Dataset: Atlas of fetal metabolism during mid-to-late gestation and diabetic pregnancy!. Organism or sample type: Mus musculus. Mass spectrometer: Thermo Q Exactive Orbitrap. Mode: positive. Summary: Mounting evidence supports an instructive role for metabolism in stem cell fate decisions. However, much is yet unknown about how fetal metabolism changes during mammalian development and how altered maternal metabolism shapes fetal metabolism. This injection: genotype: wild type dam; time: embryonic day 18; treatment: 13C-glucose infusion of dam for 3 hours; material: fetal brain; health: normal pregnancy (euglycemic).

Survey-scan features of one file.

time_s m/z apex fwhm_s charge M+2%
246 166.0956 6.5e4 25 - -
246 166.0563 4.9e4 22 - -
246 114.0333 4.4e4 28 - -
246 212.1354 3.6e4 38 - -
246 212.1084 3.4e4 35 - -
246 149.0806 3.3e4 32 - -
246 166.0973 2.9e4 54 - -
246 269.1490 2.7e4 25 - -
246 184.1175 2.5e4 29 - -
246 472.1800 2.2e4 16 - -
246 329.0834 2.0e4 35 - -
246 150.0760 1.9e4 26 - -
246 158.0962 1.7e4 39 - -
246 517.2015 1.4e4 13 - -
246 406.1324 1.3e4 13 - -
246 192.1670 1.1e4 60 - -
249 166.1104 1.7e5 16 1 -
249 322.1060 3.5e4 32 - -
249 302.1590 3.2e4 22 - -
249 301.1388 2.2e4 29 - -
249 245.0764 2.1e4 26 - -
249 480.1613 2.0e4 26 - -
249 320.0956 1.4e4 39 - -
252 159.0625 4.6e4 32 - -
252 269.0739 3.8e4 35 - -
252 252.1243 2.9e4 16 - -
252 114.0808 2.6e4 35 - -
252 212.1179 1.9e4 16 - -
252 374.1046 1.6e4 32 - -
252 235.1171 1.1e4 22 - -
255 166.0645 1.2e5 29 - -
255 166.0311 9.9e4 16 - -
255 119.0704 7.9e4 13 - -
255 258.0806 5.2e4 22 - -
255 166.0589 3.6e4 19 - -
255 247.0919 2.7e4 26 - -
255 254.1396 2.4e4 16 - -
255 478.1454 1.7e4 22 - -
255 214.0642 1.7e4 26 - -
255 226.1068 1.4e4 77 - -
255 164.0739 1.3e4 19 - -
255 215.1025 1.3e4 93 - -
258 212.0617 1.4e5 38 - -
258 148.0966 7.6e4 29 - -
258 330.0589 5.7e4 29 - -
258 132.1158 5.1e4 26 - -
258 138.0428 4.2e4 23 - -
258 129.1024 3.0e4 16 - -
258 350.1437 2.8e4 26 - -
258 102.0917 2.4e4 144 - -
258 101.0600 2.4e4 26 - -
258 227.1134 1.5e4 29 - -
258 250.1041 1.5e4 26 - -
258 146.1650 1.5e4 64 - -
258 139.0977 1.5e4 19 - -
258 271.1395 1.4e4 26 - -
262 212.1117 1.5e5 16 - -
262 193.0946 1.5e5 77 1 -
262 212.1297 1.4e5 26 - -
262 166.1438 1.0e5 20 - -
262 212.1781 1.0e5 20 - -
262 212.0843 9.9e4 61 - -
262 212.0863 6.9e4 45 - -
262 268.1748 6.2e4 20 - -
262 215.0940 5.1e4 148 - -
262 173.1283 3.2e4 80 - -
262 233.1127 2.9e4 39 - -
262 144.0838 2.2e4 23 - -
262 212.0781 2.1e4 42 - -
262 601.3320 2.1e4 38 - -
262 100.1124 1.9e4 138 - -
262 180.0866 1.8e4 115 - -
262 297.1801 1.8e4 13 - -
262 319.1393 1.7e4 29 - -
262 164.0373 1.6e4 39 - -
262 279.1009 1.3e4 23 - -
262 231.1075 1.2e4 19 - -
262 173.1167 9.7e3 32 - -
265 132.0963 1.5e5 16 - -
265 132.0805 7.7e4 16 - -
265 209.0684 6.1e4 77 - -
265 326.1805 5.4e4 29 - -
265 210.0789 3.6e4 32 - -
265 137.0265 3.2e4 29 - -
265 233.0419 3.2e4 26 - -
265 188.0916 3.0e4 58 - -
265 232.1288 2.4e4 29 - -
265 399.0181 2.3e4 29 - -
265 362.0849 2.0e4 32 - -
265 351.2117 2.0e4 42 - -
265 302.2066 2.0e4 38 - -
265 154.0842 1.6e4 48 - -
265 269.1367 1.4e4 16 - -
265 422.1832 1.4e4 45 - -
265 171.1720 1.2e4 20 - -
268 132.0968 1.9e5 38 - -
268 231.0736 9.9e4 29 - -
268 130.0498 9.7e4 13 - -
268 192.0653 7.5e4 29 - -
268 200.1756 6.1e4 19 - -
